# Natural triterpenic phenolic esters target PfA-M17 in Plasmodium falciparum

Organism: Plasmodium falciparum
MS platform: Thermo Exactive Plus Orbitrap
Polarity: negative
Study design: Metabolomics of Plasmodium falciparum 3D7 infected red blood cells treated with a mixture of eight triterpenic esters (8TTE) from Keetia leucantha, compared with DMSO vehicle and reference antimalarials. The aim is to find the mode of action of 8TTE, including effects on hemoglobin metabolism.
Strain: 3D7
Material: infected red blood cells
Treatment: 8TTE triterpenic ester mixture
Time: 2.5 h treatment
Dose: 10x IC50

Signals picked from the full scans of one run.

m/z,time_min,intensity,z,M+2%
818.494,21.55,1.0e6,1,32
365.280,21.55,7.5e5,1,-
459.335,21.55,7.4e5,1,29
254.249,21.56,3.6e6,1,-
488.411,21.56,3.5e6,-,-
272.223,21.56,2.8e6,1,-
855.786,21.56,2.0e6,1,18
503.423,21.56,7.2e5,1,-
299.270,21.58,1.1e6,-,-
359.291,21.58,3.4e6,1,-
411.323,21.59,3.9e6,1,3
457.401,21.59,1.3e6,1,-
522.283,21.60,8.9e5,1,-
373.270,21.61,1.1e6,1,11
338.270,21.62,1.0e6,1,-
455.385,21.63,1.7e6,1,-
647.395,21.64,4.2e6,1,11
286.238,21.64,1.0e6,1,-
379.296,21.64,6.3e5,1,-
337.286,21.65,1.7e6,1,-
455.421,21.65,1.3e6,1,-
745.502,21.65,9.7e5,1,-
459.307,21.65,5.4e5,1,-
441.369,21.66,1.3e6,1,-
417.325,21.66,6.4e5,1,30
475.392,21.67,3.5e6,1,4
519.399,21.67,9.4e5,1,-
474.396,21.67,8.6e5,-,-
340.249,21.68,5.9e5,1,-
428.312,21.69,3.0e6,1,3
624.433,21.69,1.3e6,1,8
317.250,21.69,9.8e5,1,-
435.322,21.69,8.2e5,1,-
469.401,21.70,7.2e5,1,-
600.389,21.70,7.1e5,1,31
459.336,21.70,5.5e5,1,32
346.240,21.71,1.7e6,1,-
415.354,21.71,1.6e6,1,-
438.358,21.71,1.1e6,1,-
272.223,21.75,1.2e6,1,-
385.343,21.76,2.0e6,1,-
528.474,21.76,6.5e5,1,-
485.359,21.78,1.9e6,1,5
471.348,21.78,7.5e5,1,-
425.302,21.78,7.0e5,1,-
354.265,21.78,5.5e5,1,-
500.278,21.78,5.7e5,1,-
385.307,21.79,1.0e6,1,-
382.296,21.79,7.4e5,1,-
432.384,21.80,6.5e5,1,-
484.375,21.81,8.7e5,1,-
455.349,21.81,7.9e5,1,-
521.396,21.82,1.1e6,1,-
624.434,21.84,7.7e5,1,-
600.389,21.85,5.7e5,1,33
457.401,21.86,2.0e6,1,4
406.344,21.86,7.9e5,1,-
334.238,21.90,1.2e6,1,-
421.307,21.90,5.6e5,1,-
415.354,21.92,2.0e6,1,-
498.354,21.93,5.9e5,1,-
254.248,21.94,4.1e6,1,-
488.411,21.94,3.4e6,-,-
855.786,21.94,2.1e6,1,16
532.418,21.94,1.2e6,-,-
533.414,21.95,2.2e6,1,4
503.423,21.95,7.5e5,1,-
783.693,21.96,1.3e6,1,11
765.682,21.96,8.3e5,1,13
391.273,21.98,3.6e6,1,33
443.348,21.98,6.3e5,1,-
337.286,21.98,6.1e5,1,-
492.405,21.99,1.4e6,1,-
861.548,21.99,7.0e5,1,14
429.332,21.99,6.0e5,1,-
761.516,21.99,5.4e5,1,-
449.338,21.99,1.7e6,1,-
489.277,21.99,5.5e5,1,-
370.260,22.02,6.9e5,1,-
500.278,22.02,5.7e5,1,-
497.396,22.03,6.4e5,1,-
466.365,22.06,7.5e5,1,-
528.273,22.06,6.4e5,1,-
429.369,22.06,5.9e5,1,-
395.291,22.06,5.7e5,1,-
317.212,22.11,8.4e5,-,-
526.459,22.14,1.3e6,1,5
483.380,22.14,8.8e5,1,-
387.323,22.18,8.3e5,-,-
568.505,22.18,5.9e5,1,-
469.437,22.20,5.6e5,1,-
411.359,22.21,3.8e6,1,3
447.336,22.21,1.5e6,1,27
599.320,22.21,1.0e6,1,5
377.294,22.27,7.8e5,1,33
326.270,22.30,2.1e6,1,-
524.299,22.30,7.5e5,1,-
492.406,22.30,5.3e5,1,-
281.248,22.32,4.6e6,1,3
511.304,22.32,1.5e6,1,5
448.307,22.34,2.2e6,1,4
427.317,22.34,5.4e5,1,-
354.265,22.35,1.1e6,1,-
299.201,22.38,7.1e5,1,-
445.320,22.41,1.0e6,1,29
469.365,22.42,2.5e6,1,4
386.291,22.42,6.1e5,-,-
469.401,22.43,2.4e6,1,4
345.281,22.43,6.4e5,-,-
466.365,22.44,6.2e5,-,-
